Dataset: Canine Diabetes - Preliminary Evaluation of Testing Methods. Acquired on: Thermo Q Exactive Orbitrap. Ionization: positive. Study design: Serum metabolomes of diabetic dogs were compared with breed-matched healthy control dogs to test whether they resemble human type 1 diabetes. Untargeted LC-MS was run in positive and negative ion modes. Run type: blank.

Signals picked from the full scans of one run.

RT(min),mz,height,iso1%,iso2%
13.35,267.1712,3.2e5,14,-
13.35,258.2784,2.4e5,16,-
13.36,88.5089,1.7e5,-,-
13.37,111.0539,1.2e5,-,-
13.38,116.5240,4.5e5,-,-
13.38,70.9910,1.4e5,-,-
13.38,92.0062,1.1e5,-,-
13.38,84.0575,1.1e5,-,-
13.39,440.3569,7.7e4,-,-
13.39,193.5035,2.5e5,-,-
13.39,88.5088,1.4e5,-,-
13.39,149.0594,1.3e5,-,-
13.39,102.0086,1.0e5,-,-
13.39,200.2003,3.1e5,15,-
13.39,110.9891,2.7e5,-,-
13.39,111.9867,1.1e5,-,-
13.39,109.9900,8.3e4,-,-
13.39,178.5672,7.9e4,-,-
13.40,123.0449,7.8e4,-,-
13.40,70.0124,1.7e5,-,-
13.41,91.0082,2.4e5,-,-
13.41,70.0124,1.9e5,-,-
13.42,92.5031,2.6e5,-,-
13.42,88.5088,1.6e5,-,-
13.42,92.0059,8.6e4,-,-
13.43,123.5449,7.4e4,-,-
13.43,401.2862,9.4e4,-,-
13.43,109.9883,7.2e4,-,-
13.43,396.3308,2.9e5,23,-
13.43,169.1583,6.9e4,-,-
13.44,91.0274,2.2e5,-,-
13.45,247.2258,9.8e4,-,-
13.45,110.8968,7.0e4,-,-
13.45,378.2110,6.7e4,-,-
13.45,111.1422,7.5e4,-,-
13.45,372.3459,7.4e4,-,-
13.46,269.2082,2.8e5,-,-
13.46,77.9985,1.3e5,-,-
13.46,172.9901,8.3e4,-,-
13.47,92.0063,7.9e4,-,-
13.47,90.0085,1.4e5,-,-
13.48,155.1427,7.7e4,-,-
13.48,101.0114,7.1e4,-,-
13.49,110.9908,2.3e5,-,-
13.49,110.0520,7.0e4,-,-
13.49,111.9848,9.2e4,-,-
13.49,211.1687,1.3e5,-,-
13.50,355.2235,8.8e4,-,-
13.50,410.3464,7.5e4,-,-
13.50,335.2779,5.5e5,21,-
13.50,70.9910,1.7e5,-,-
13.50,88.5089,1.5e5,-,-
13.50,249.1839,1.2e5,-,-
13.51,92.0062,1.1e5,-,-
13.53,167.0333,4.0e5,10,-
13.53,102.0621,1.1e5,-,-
13.53,197.1895,1.1e5,-,-
13.53,220.5959,1.0e5,37,-
13.54,149.0229,5.3e5,10,-
13.54,97.5144,2.6e5,-,-
13.54,282.2781,1.4e5,-,-
13.54,300.2889,1.0e5,-,-
13.54,111.1422,6.8e4,-,-
13.55,184.4849,1.4e5,-,-
13.55,322.2707,7.9e4,-,-
13.55,225.1479,1.5e5,-,-
13.55,114.5160,1.3e5,-,-
13.55,224.9887,9.1e4,-,-
13.55,237.0194,8.5e4,-,-
13.55,336.3095,7.6e4,-,-
13.56,337.1034,3.9e5,-,-
13.56,149.0594,1.4e5,-,-
13.56,120.0554,7.2e4,-,-
13.56,366.3203,7.8e4,-,-
13.57,338.1071,8.6e4,-,-
13.57,88.5089,1.5e5,-,-
13.57,229.1428,1.1e5,-,-
13.59,181.1582,1.6e5,-,-
13.59,111.0538,1.3e5,-,-
13.59,270.1125,7.0e4,-,-
13.59,444.3075,3.0e5,22,-
13.59,269.1145,2.0e5,26,-
13.59,90.0085,1.4e5,-,-
13.59,88.5088,1.3e5,-,-
13.59,153.9929,1.1e5,-,-
13.59,142.1224,9.8e4,-,-
13.59,249.5990,8.9e4,-,-
13.59,129.5242,7.0e4,-,-
13.60,248.6010,1.7e5,-,-
13.60,239.6148,1.3e5,-,-
13.60,271.2260,1.2e5,-,-
13.60,247.6012,1.1e5,-,-
13.60,260.1281,1.0e5,-,-
13.60,457.3021,7.6e4,-,-
13.60,91.0083,3.1e5,-,-
13.60,396.1070,8.8e4,-,-
13.60,92.0063,1.2e5,-,-
13.61,327.2496,8.4e4,-,-
13.61,322.2942,7.0e4,-,-
13.62,101.5086,1.8e5,-,-
13.62,88.5088,1.2e5,-,-
13.62,92.0062,1.1e5,-,-
13.63,239.1999,9.2e4,-,-
13.63,165.9825,7.8e4,-,-
13.63,181.9878,5.1e5,-,-
13.63,247.2259,3.9e5,17,-
13.63,130.5330,2.2e5,-,-
13.63,264.2524,1.1e5,-,-
13.64,410.3465,6.8e4,-,-
13.64,91.0083,3.4e5,-,-
13.65,238.9424,6.9e4,-,-
13.65,125.5294,2.1e5,-,-
13.65,88.5089,1.7e5,-,-
13.66,92.5031,2.8e5,-,-
13.66,202.5087,1.1e5,-,-
13.66,140.9509,7.3e4,-,-
13.66,121.0150,6.8e4,-,-
13.66,100.0138,1.8e5,-,-
13.66,102.0087,8.0e4,-,-
13.67,153.1271,9.2e4,-,-
13.67,92.0062,1.1e5,-,-
13.67,240.2312,1.7e5,-,-
13.68,82.0221,1.8e5,-,-
13.68,251.1269,8.7e4,-,-
13.68,177.0542,7.2e4,-,-
13.68,196.9932,8.5e4,-,-
13.69,282.2782,1.4e5,29,-
13.69,99.0138,2.2e5,-,-
13.69,300.2889,9.5e4,-,-
13.70,120.0553,7.9e4,-,-
13.70,88.5088,1.6e5,-,-
13.71,211.2050,1.6e5,-,-
13.71,354.9310,9.1e4,-,-
13.71,195.1739,7.4e4,-,-
13.71,110.9893,2.9e5,-,-
13.71,196.4933,1.4e5,-,-
13.71,91.0055,1.3e5,-,-
13.71,366.3204,7.1e4,-,-
13.72,91.0084,3.4e5,-,-
13.72,92.0063,1.3e5,-,-
13.72,70.9910,1.7e5,-,-
13.72,258.2785,8.1e4,-,-
13.74,70.9909,1.4e5,-,-
13.74,92.0060,1.0e5,-,-
13.74,92.5031,2.5e5,-,-
13.74,297.2416,7.0e4,-,-
13.74,272.2939,6.9e4,-,-
13.75,256.2626,8.3e4,-,-
13.75,316.3200,1.8e5,-,-
13.75,88.5089,1.4e5,-,-
13.75,172.9902,8.2e4,-,-
13.75,97.5144,2.5e5,-,-
13.75,70.9909,1.5e5,-,-
13.75,92.0061,9.0e4,-,-
13.75,111.1422,6.7e4,-,-
13.76,113.0351,8.1e4,-,-
13.76,223.9877,5.5e5,-,-
13.76,255.2309,1.4e5,-,-
13.76,327.2499,7.3e4,-,-
13.77,91.0083,3.0e5,-,-
13.77,149.9877,1.2e5,-,-
13.77,92.5031,2.7e5,-,-
13.77,112.0752,9.7e4,-,-
13.77,139.0864,8.9e4,-,-
13.77,113.0704,8.4e4,-,-
13.77,127.0865,7.6e4,-,-
13.78,70.0124,1.3e5,-,-
13.78,108.0809,7.4e4,-,-
13.78,279.1008,5.4e5,19,-
13.78,347.1244,2.3e5,24,-
13.78,252.5742,8.6e4,-,-
13.78,232.0610,7.0e4,-,-
13.78,325.1424,1.3e5,-,-
13.79,251.0695,2.3e5,-,-
13.79,267.1947,7.3e4,-,-
13.79,90.0085,1.4e5,-,-
13.79,261.4646,8.5e4,-,-
13.80,73.5316,8.9e4,-,-
13.80,110.0520,6.9e4,-,-
13.80,119.0253,2.2e5,-,-
13.80,152.0465,7.0e4,-,-
13.81,92.5031,2.9e5,-,-
13.82,111.0536,2.1e5,-,-
13.83,271.2260,1.2e5,-,-
13.83,219.1739,7.1e4,-,-
13.84,92.0064,1.1e5,-,-
13.85,158.9857,1.8e5,-,-
13.86,91.0083,3.1e5,-,-
13.86,193.1583,6.9e4,-,-
13.86,70.0125,1.2e5,-,-
13.86,114.5176,7.3e4,-,-
13.86,115.9640,9.3e4,-,-
13.87,102.0549,7.7e4,-,-
13.87,366.3204,6.9e4,-,-
13.88,445.2550,7.5e4,-,-
13.88,405.2619,1.4e5,-,-
13.88,110.8974,7.0e4,-,-
13.89,234.5457,1.5e5,-,-
13.89,190.0709,8.3e4,-,-
13.89,389.1107,5.6e5,38,19
13.89,406.1374,1.8e5,-,-
13.89,223.0627,1.2e5,-,-
13.89,297.0817,1.1e5,-,-
13.89,101.0114,6.9e4,-,-
13.90,70.9910,1.7e5,-,-
13.90,82.0221,1.3e5,-,-
13.90,299.2572,7.1e4,-,-
13.90,371.1001,1.9e5,38,25
13.91,156.9902,4.6e5,-,-
13.91,91.0084,3.7e5,-,-
13.92,70.9910,1.7e5,-,-
13.92,707.1662,1.2e5,-,-
13.92,92.0064,1.1e5,-,-
13.92,92.5031,2.7e5,-,-
13.92,102.0657,1.0e5,-,-
13.92,271.2262,7.9e4,-,-
13.93,91.0082,3.3e5,-,-
13.94,272.2576,7.9e4,-,-
13.94,327.2495,1.8e5,20,-
13.94,322.2943,1.5e5,-,-
13.94,305.2677,9.8e4,-,-
13.95,255.2310,1.9e5,-,-
13.96,92.0063,1.1e5,-,-
13.96,110.9898,3.1e5,-,-
13.96,70.0124,1.0e5,-,-
13.96,237.1844,7.5e4,-,-
13.97,92.5031,3.0e5,-,-
13.97,119.0134,2.0e5,-,-
13.97,316.3202,1.6e5,-,-
13.97,114.5179,1.0e5,-,-
13.97,708.1676,9.5e4,-,-
13.97,454.3730,7.6e4,-,-
13.97,703.2132,1.4e5,-,-
13.97,109.9898,7.6e4,-,-
13.98,243.1349,8.4e4,-,-
13.98,225.2205,1.3e5,-,-
13.98,194.0043,7.6e4,-,-
13.98,131.5726,7.2e4,-,-
13.99,325.1423,1.5e5,20,-
14.00,702.2125,2.3e5,-,-
14.00,704.2107,1.3e5,57,-
14.00,225.1842,8.6e4,-,-
14.01,91.0084,3.3e5,-,-
14.01,111.0508,3.2e5,-,-
14.01,282.9094,2.3e5,-,-
14.01,70.9910,1.9e5,-,-
14.01,88.5089,1.3e5,-,-
14.01,82.0221,1.2e5,-,-
14.01,92.0064,1.2e5,-,-
14.02,99.0137,2.0e5,-,-
14.03,91.0083,3.1e5,-,-
14.03,271.2260,9.8e4,-,-
14.03,101.0114,7.3e4,-,-
14.03,131.0222,1.8e5,-,-
14.03,77.9985,1.2e5,-,-
14.03,119.0816,9.5e4,-,-
14.04,410.3464,2.0e5,21,-
14.05,91.0082,3.0e5,-,-
14.05,415.3017,1.0e5,-,-
14.05,322.2943,6.9e4,-,-
14.05,452.2390,7.1e4,-,-
14.05,152.0464,7.3e4,-,-
14.05,229.0853,7.1e4,-,-
14.06,112.0480,1.2e5,-,-
14.06,197.1531,9.5e4,-,-
14.06,327.0771,7.5e4,-,-
14.10,90.0084,9.7e4,-,-
14.10,194.0040,8.0e4,-,-
14.10,293.1736,7.5e4,-,-
14.10,88.5089,1.4e5,-,-
14.10,208.2055,8.4e4,-,-
14.10,131.4939,6.8e4,-,-
14.11,92.5031,3.2e5,-,-
14.11,70.9910,1.7e5,-,-
14.11,70.0124,9.9e4,-,-
14.11,93.5030,9.3e4,-,-
14.11,91.0083,3.4e5,-,-
14.11,261.2418,1.4e5,-,-
14.12,249.1841,5.4e5,17,-
14.12,366.3204,4.8e5,19,-
14.12,283.2238,3.0e5,19,-
14.12,295.2259,1.1e5,-,-
14.12,371.2756,2.8e5,23,-
14.12,349.2938,2.2e5,21,-
14.13,90.0085,1.1e5,-,-
14.13,101.0115,7.1e4,-,-
14.14,88.5088,1.4e5,-,-
14.15,363.2188,4.0e5,26,-
14.15,92.0064,1.2e5,-,-
14.15,271.2259,8.0e4,-,-
14.15,300.2888,1.6e5,28,-
14.15,251.0992,1.1e5,-,-
14.15,253.2155,8.1e4,-,-
14.16,70.9910,1.7e5,-,-
14.17,113.5180,4.6e5,-,-
14.17,82.0221,1.1e5,-,-
14.18,305.2676,3.5e5,-,-
14.18,336.2159,7.5e4,-,-
14.18,322.2941,5.2e5,21,-
14.18,203.1060,4.3e5,15,-
14.18,322.2366,3.4e5,24,-
14.18,299.1607,2.2e5,-,-
14.18,161.0956,2.2e5,-,-
14.18,255.2310,1.7e5,26,-
14.18,308.2210,9.9e4,-,-
14.19,91.0084,3.6e5,-,-
14.19,228.5925,2.6e5,28,-
14.19,92.0062,1.2e5,-,-
14.19,227.5924,9.9e4,-,-
14.19,207.0793,8.5e4,-,-
14.19,94.0451,4.3e5,-,-
14.19,318.0624,2.5e5,16,37
14.19,228.2680,2.4e5,19,-
14.19,219.6063,2.3e5,-,-
14.19,208.0793,1.9e5,23,-
14.19,114.5178,9.1e4,-,-
14.19,359.0886,7.2e4,-,-
14.19,209.0772,6.8e4,-,-
14.19,306.2711,6.7e4,-,-
14.19,70.9910,1.9e5,-,-
14.19,229.5904,7.9e4,-,-
14.20,199.0933,7.2e4,-,-
14.20,169.1583,7.2e4,-,-
14.20,207.1737,6.8e4,-,-
14.20,91.0273,8.1e4,-,-
14.21,131.5721,7.5e4,-,-
14.21,91.0083,3.8e5,-,-
14.21,213.1842,2.4e5,16,-
14.21,112.0488,1.3e5,-,-
14.22,130.0347,9.5e4,-,-
14.22,70.9909,1.8e5,-,-
14.23,91.0273,1.0e5,-,-
14.24,111.0536,1.8e5,-,-
14.24,92.0062,1.2e5,-,-
14.24,112.0504,9.8e4,-,-
14.24,121.0151,8.4e4,-,-
14.25,283.2623,2.6e5,22,-
14.25,111.1419,9.8e4,-,-
14.25,110.8968,9.1e4,-,-
14.25,114.5161,9.0e4,-,-
14.25,91.0274,8.7e4,-,-
14.26,70.9909,1.7e5,-,-
14.26,92.0063,1.4e5,-,-
14.26,101.0114,6.9e4,-,-
14.27,365.1344,1.2e5,-,-
14.27,163.0750,8.5e4,-,-
14.27,281.2466,8.3e4,-,-
14.28,251.1998,5.4e5,19,-
14.28,283.2236,3.8e5,-,-
14.28,261.2417,2.8e5,-,-
14.28,70.9910,2.0e5,-,-
14.28,139.0749,1.6e5,-,-
14.28,274.2156,1.1e5,-,-
14.28,137.0592,9.8e4,-,-
14.28,91.0083,3.7e5,-,-
14.28,88.5089,1.2e5,-,-
14.28,114.5174,7.9e4,-,-
14.28,278.2684,6.7e4,-,-
14.29,195.1375,7.1e4,-,-
14.30,91.0274,8.7e4,-,-
14.30,70.9910,1.8e5,-,-
14.30,502.3729,1.1e5,33,-
14.30,82.0220,8.5e4,-,-
14.30,78.9987,1.2e5,-,-
14.31,114.5176,8.4e4,-,-
14.31,110.9888,3.1e5,-,-
14.31,271.2261,7.5e4,-,-
14.32,111.1422,8.6e4,-,-
14.32,291.2287,2.3e5,17,-
14.32,286.2734,7.0e4,-,-
14.33,269.2468,3.1e5,20,-
14.33,110.8973,7.4e4,-,-
14.33,82.0221,9.0e4,-,-
14.33,114.5170,7.5e4,-,-
14.33,283.2624,1.8e5,23,-
14.34,91.0273,9.8e4,-,-
14.34,91.0083,3.4e5,-,-
14.34,92.0063,1.1e5,-,-
14.35,88.5088,1.1e5,-,-
14.35,195.1738,9.9e4,-,-
14.35,111.0525,2.5e5,-,-
14.35,98.9608,8.8e4,-,-
14.35,281.9128,7.4e4,-,-
14.35,120.0554,7.2e4,-,-
14.35,702.5345,7.2e4,55,-
14.36,70.9910,1.8e5,-,-
14.36,458.3466,2.1e5,-,-
14.36,463.3018,9.1e4,36,-
14.36,103.0318,7.1e4,-,-
14.37,114.5170,7.4e4,-,-
14.37,90.0085,1.1e5,-,-
14.38,91.0273,6.9e4,-,-
14.38,111.1427,1.0e5,-,-
14.38,91.0083,3.5e5,-,-
14.39,91.0273,8.1e4,-,-
14.39,82.0220,6.8e4,-,-
14.40,328.3199,1.7e5,25,-
14.40,310.3092,1.7e5,-,-
14.41,70.9910,1.9e5,-,-
14.41,350.3022,7.0e4,-,-
